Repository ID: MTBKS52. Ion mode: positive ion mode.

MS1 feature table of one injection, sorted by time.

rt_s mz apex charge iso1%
1036 535.494 3.5e1 - -
1036 494.456 3.0e1 - -
1036 766.748 2.7e1 - -
1036 712.658 2.5e1 - -
1036 902.690 1.1e1 - -
1036 470.474 1.0e1 - -
1036 355.281 2.9e1 - -
1036 585.500 2.4e1 - -
1036 605.900 2.4e1 - -
1036 542.557 2.3e1 - -
1036 339.350 2.0e1 - -
1036 507.475 1.5e1 - -
1036 735.776 1.3e1 - -
1037 487.361 4.8e1 - -
1037 728.684 2.6e1 - -
1037 170.098 1.8e1 - -
1037 440.952 1.8e1 - -
1037 136.021 1.7e1 - -
1037 505.447 1.5e1 - -
1037 103.955 1.4e1 - -
1037 782.751 1.1e1 - -
1037 522.500 4.6e1 - -
1037 567.555 4.5e1 - -
1037 539.532 4.1e1 - -
1037 570.592 3.1e1 - -
1037 732.733 2.7e1 - -
1037 687.651 2.6e1 - -
1037 530.470 1.8e1 - -
1037 301.153 1.7e1 - -
1037 751.510 1.6e1 - -
1038 443.329 5.5e1 1 32
1038 680.694 4.9e1 - -
1038 526.535 4.8e1 - -
1038 546.494 3.8e1 - -
1038 619.447 3.6e1 - -
1038 584.606 3.5e1 - -
1038 612.629 3.3e1 - -
1038 689.665 3.1e1 - -
1038 520.492 3.0e1 - -
1038 693.708 2.6e1 - -
1038 500.517 1.9e1 - -
1038 733.747 1.5e1 - -
1038 613.646 1.5e1 - -
1038 704.703 4.9e1 - -
1038 413.267 4.6e1 - -
1038 615.555 3.7e1 - -
1038 532.471 3.4e1 - -
1038 583.603 3.1e1 - -
1038 742.731 2.7e1 - -
1038 713.677 1.8e1 - -
1038 909.812 1.6e1 - -
1039 551.532 5.1e1 - -
1039 534.498 4.6e1 - -
1039 663.646 4.4e1 - -
1039 362.922 3.9e1 - -
1039 549.524 3.2e1 - -
1039 613.537 2.7e1 - -
1039 513.528 1.5e1 - -
1039 524.513 5.3e1 - -
1039 565.547 5.1e1 - -
1039 600.552 4.4e1 - -
1039 146.982 3.0e1 - -
1039 701.668 2.8e1 - -
1039 598.634 2.7e1 - -
1039 519.447 1.9e1 - -
1039 544.475 1.8e1 - -
1040 579.559 5.4e1 - -
1040 716.703 4.3e1 - -
1040 496.490 3.0e1 - -
1040 686.508 2.4e1 - -
1040 735.773 1.8e1 - -
1040 665.669 4.5e1 - -
1040 586.531 4.5e1 - -
1040 649.649 4.2e1 - -
1040 670.615 3.7e1 - -
1040 708.732 2.6e1 - -
1040 518.467 2.4e1 - -
1040 197.976 2.0e1 - -
1040 462.849 1.5e1 - -
1041 609.610 5.2e1 - -
1041 718.713 4.0e1 - -
1041 523.501 3.2e1 - -
1041 802.785 2.5e1 - -
1041 501.856 1.3e1 - -
1041 362.930 4.8e1 - -
1041 631.596 3.7e1 - -
1041 601.543 3.5e1 - -
1041 217.103 2.3e1 - -
1042 520.487 3.5e1 - -
1042 696.649 3.0e1 - -
1042 712.674 2.7e1 - -
1042 511.500 2.4e1 - -
1042 478.439 2.1e1 - -
1042 554.437 2.1e1 - -
1042 699.647 1.6e1 - -
1042 734.767 3.6e1 - -
1042 600.542 3.6e1 - -
1042 685.644 2.3e1 - -
1042 666.814 1.8e1 - -
1042 713.647 1.7e1 - -
1042 434.347 1.6e1 - -
1043 627.562 3.1e1 - -
1043 619.435 2.3e1 - -
1043 746.748 2.2e1 - -
1043 393.300 2.0e1 - -
1043 731.729 1.9e1 - -
1043 768.743 1.8e1 - -
1043 530.476 1.4e1 - -
1043 243.119 1.2e1 - -
1043 614.564 4.8e1 - -
1043 587.535 3.3e1 - -
1043 1022.658 3.2e1 - -
1043 655.586 2.9e1 - -
1043 506.463 2.8e1 - -
1043 748.757 2.1e1 - -
1043 736.765 1.4e1 - -
1044 635.629 4.7e1 - -
1044 455.311 3.6e1 - -
1044 498.902 3.6e1 - -
1044 657.594 2.9e1 - -
1044 532.489 2.7e1 - -
1044 585.604 2.2e1 - -
1044 1023.690 1.4e1 - -
1044 617.563 4.4e1 - -
1044 362.922 4.3e1 - -
1044 566.890 3.5e1 - -
1044 611.634 3.5e1 - -
1044 571.490 2.8e1 - -
1044 124.086 2.2e1 - -
1045 555.564 3.6e1 - -
1045 598.616 3.5e1 - -
1045 570.600 2.9e1 - -
1045 570.480 2.9e1 - -
1045 634.877 2.8e1 - -
1045 533.479 2.8e1 - -
1045 102.089 2.2e1 - -
1045 433.331 1.9e1 - -
1045 595.590 4.9e1 - -
1045 567.566 3.8e1 - -
1045 656.603 3.7e1 - -
1045 741.869 2.4e1 - -
1045 504.446 2.2e1 - -
1045 555.463 1.8e1 - -
1046 672.642 5.5e1 - -
1046 651.658 4.2e1 - -
1046 704.698 3.8e1 - -
1046 508.490 3.7e1 - -
1046 626.656 3.7e1 - -
1046 717.702 2.9e1 - -
1046 487.373 2.7e1 - -
1046 147.935 1.2e1 - -
1046 581.586 4.8e1 - -
1046 215.126 3.3e1 - -
1046 413.264 3.3e1 - -
1046 542.563 3.2e1 - -
1046 668.636 3.0e1 - -
1046 497.487 1.6e1 - -
1046 841.786 1.6e1 - -
1046 780.871 1.2e1 - -
1047 603.549 5.3e1 - -
1047 589.535 4.5e1 - -
1047 573.506 3.8e1 - -
1047 530.837 2.2e1 - -
1047 491.444 1.2e1 - -
1047 542.456 1.1e1 - -
1047 700.668 4.9e1 - -
1047 670.618 3.9e1 - -
1047 521.487 2.1e1 - -
1047 605.897 2.1e1 - -
1047 331.207 1.3e1 - -
1048 631.595 4.8e1 - -
1048 560.506 4.6e1 - -
1048 702.684 4.2e1 - -
1048 698.655 3.6e1 - -
1048 722.743 2.1e1 - -
1048 774.782 1.6e1 - -
1048 663.459 1.4e1 - -
1048 644.892 1.2e1 - -
1048 543.562 1.1e1 - -
1048 598.826 1.1e1 - -
1048 665.657 4.9e1 - -
1048 563.528 4.4e1 - -
1048 663.646 3.9e1 - -
1048 583.591 3.6e1 - -
1048 714.676 3.0e1 1 67
1048 685.614 2.6e1 - -
1048 673.887 2.5e1 - -
1048 1222.733 1.4e1 - -
1049 589.544 3.9e1 - -
1049 518.461 2.9e1 - -
1049 584.611 2.8e1 - -
1049 754.732 1.6e1 - -
1049 611.523 1.5e1 - -
1049 576.920 1.4e1 - -
1049 586.533 4.2e1 - -
1049 575.527 3.8e1 - -
1049 629.582 3.2e1 - -
1049 103.957 1.6e1 - -
1049 531.373 1.5e1 - -
1050 560.514 4.8e1 - -
1050 575.518 3.7e1 - -
1050 304.973 3.6e1 - -
1050 537.515 3.5e1 - -
1050 565.546 4.9e1 - -
1050 686.644 4.9e1 - -
1050 691.674 3.6e1 - -
1050 675.660 2.9e1 - -
1050 527.540 1.6e1 - -
1051 577.541 4.8e1 - -
1051 526.528 4.4e1 - -
1051 338.338 3.4e1 - -
1051 587.530 3.2e1 - -
1051 572.510 2.8e1 - -
1051 1221.737 2.2e1 - -
1051 508.928 2.1e1 - -
1051 273.168 4.9e1 - -
1051 573.517 3.2e1 - -
1051 539.526 3.0e1 - -
1051 712.673 2.8e1 - -
1051 544.474 2.1e1 - -
1051 683.631 2.0e1 - -
1051 653.559 1.9e1 - -
1051 722.930 1.3e1 - -
1052 690.674 5.5e1 - -
1052 129.988 5.3e1 - -
1052 658.630 4.8e1 - -
1052 637.642 4.5e1 - -
1052 534.496 4.4e1 - -
1052 546.500 4.0e1 - -
1052 558.488 3.8e1 - -
1052 510.497 3.6e1 - -
1052 718.722 3.6e1 - -
1052 570.590 3.2e1 - -
1052 643.593 3.2e1 - -
1052 705.828 1.9e1 - -
1052 504.459 1.5e1 - -
1052 609.602 5.3e1 - -
1052 686.659 4.6e1 - -
1052 551.529 4.5e1 - -
1052 567.558 4.4e1 - -
1052 589.537 4.1e1 - -
1052 673.635 3.9e1 - -
1052 617.581 3.4e1 - -
1052 585.503 3.0e1 - -
1052 535.497 2.8e1 - -
1052 480.454 2.4e1 - -
1052 494.468 2.3e1 - -
1052 217.108 1.9e1 - -
1052 365.884 1.7e1 - -
1052 236.980 1.6e1 - -
1053 692.698 5.4e1 - -
1053 670.635 3.8e1 - -
1053 553.543 3.5e1 - -
1053 651.661 3.4e1 - -
1053 708.710 3.3e1 - -
1053 605.907 3.3e1 - -
1053 615.560 3.2e1 - -
1053 556.573 2.5e1 1 48
1053 714.686 2.5e1 - -
1053 634.887 2.4e1 - -
1053 746.756 2.2e1 - -
1053 569.474 1.6e1 - -
1053 757.721 1.2e1 - -
1053 679.681 3.6e1 - -
1053 567.566 3.5e1 - -
1053 760.761 2.2e1 - -
1054 583.587 4.2e1 - -
1054 665.680 3.7e1 - -
1054 523.496 3.2e1 - -
1054 870.779 2.0e1 - -
1054 482.474 1.9e1 - -
1054 569.854 1.6e1 - -
1054 511.500 1.6e1 - -
1054 571.613 1.6e1 - -
1054 727.673 1.4e1 - -
1054 579.558 5.5e1 - -
1054 591.560 4.8e1 - -
1054 688.672 4.7e1 - -
1054 182.190 4.0e1 - -
1054 186.149 3.3e1 - -
1054 215.125 3.1e1 - -
1054 744.730 2.9e1 - -
1054 507.453 1.5e1 - -
1055 633.613 5.1e1 - -
1055 654.628 4.7e1 - -
1055 623.629 3.9e1 - -
1055 229.140 2.9e1 - -
1055 641.567 2.0e1 - -
1055 644.596 4.4e1 - -
1055 656.601 3.9e1 - -
1055 670.622 3.6e1 - -
1055 640.685 2.4e1 - -
1055 496.486 2.3e1 - -
1055 637.532 2.1e1 - -
1055 112.088 1.6e1 - -
1055 689.537 1.5e1 - -
1056 647.629 3.6e1 - -
1056 326.880 3.2e1 - -
1056 338.341 2.7e1 - -
1056 506.466 2.2e1 - -
1056 462.849 2.1e1 - -
1056 766.721 1.9e1 - -
1056 105.954 5.1e1 - -
1056 530.834 3.2e1 - -
1057 102.126 5.1e1 - -
1057 581.580 4.4e1 - -
1057 413.271 4.4e1 - -
1057 547.479 2.1e1 - -
1057 197.976 1.8e1 - -
1057 673.878 5.2e1 - -
1057 649.647 3.3e1 - -
1057 492.452 1.9e1 - -
1057 505.438 1.5e1 - -
1058 619.594 4.6e1 - -
1058 702.678 4.5e1 - -
1058 841.794 3.1e1 - -
1058 294.939 2.1e1 - -
1058 822.966 1.6e1 - -
1058 572.522 2.7e1 - -
1058 592.807 1.5e1 - -
1058 932.744 1.4e1 - -
1059 1021.654 5.0e1 - -
1059 1006.758 4.2e1 1 44
1059 663.667 3.5e1 - -
1059 558.494 2.7e1 - -
1059 611.636 2.6e1 - -
1059 970.700 2.1e1 - -
1059 512.522 2.1e1 - -
1059 984.830 2.0e1 - -
1059 666.812 4.2e1 - -
1059 1210.723 4.1e1 - -
1059 718.698 3.5e1 - -
1059 617.562 2.8e1 - -
1059 1106.699 1.8e1 - -
1060 537.905 5.2e1 - -
1060 945.839 5.1e1 - -
1060 1142.718 4.8e1 - -
1060 1013.817 4.5e1 - -
1060 591.572 3.9e1 - -
1060 531.437 2.8e1 - -
1060 673.632 2.6e1 - -
1060 471.333 1.8e1 - -
1060 499.900 1.7e1 - -
1060 1021.647 5.5e1 - -
1060 665.688 2.7e1 - -
1060 645.622 2.6e1 - -
1060 535.502 2.2e1 - -
1060 878.846 1.4e1 - -
1061 1074.735 5.4e1 - -
1061 549.515 3.3e1 - -
1061 639.655 2.5e1 - -
1061 1181.724 2.4e1 - -
1061 1242.684 2.2e1 - -
1061 1044.795 1.8e1 - -
1061 940.803 1.7e1 - -
1061 1212.754 1.7e1 - -
1061 870.779 5.2e1 - -
1061 1081.799 4.4e1 - -
1061 1382.731 4.2e1 - -
1061 716.697 3.7e1 - -
1061 560.515 3.6e1 - -
1061 526.528 3.5e1 - -
1061 614.562 3.4e1 - -
1061 1113.757 3.2e1 - -
1061 546.495 2.7e1 - -
1061 1144.758 2.1e1 - -
1061 902.719 1.9e1 - -
1061 639.560 1.6e1 - -
1062 1246.767 5.3e1 - -
1062 702.666 4.2e1 - -
1062 1149.794 3.4e1 - -
1062 696.652 3.3e1 - -
1062 563.523 3.1e1 - -
1062 1482.662 2.7e1 - -
1062 786.812 2.2e1 - -
1062 542.558 1.5e1 - -
1062 1006.747 4.2e1 - -
1062 602.548 4.2e1 - -
1062 684.624 4.1e1 - -
1062 1550.658 2.9e1 - -
1062 703.690 2.8e1 - -
1062 571.493 2.4e1 - -
1062 990.772 2.3e1 - -
1062 446.895 2.1e1 - -
1063 688.658 5.1e1 - -
1063 690.684 4.8e1 - -
1063 229.142 3.6e1 - -
1063 706.705 3.6e1 - -
1063 1221.742 3.5e1 - -
1063 611.626 3.1e1 - -
1063 1249.736 2.9e1 - -
1063 977.769 2.3e1 - -
1063 717.698 2.0e1 - -
1063 1518.722 2.0e1 - -
1063 294.943 1.9e1 - -
1063 644.894 1.7e1 - -
1063 581.578 4.2e1 - -
1063 603.566 4.0e1 - -
1063 561.509 3.8e1 - -
1063 614.552 3.7e1 - -
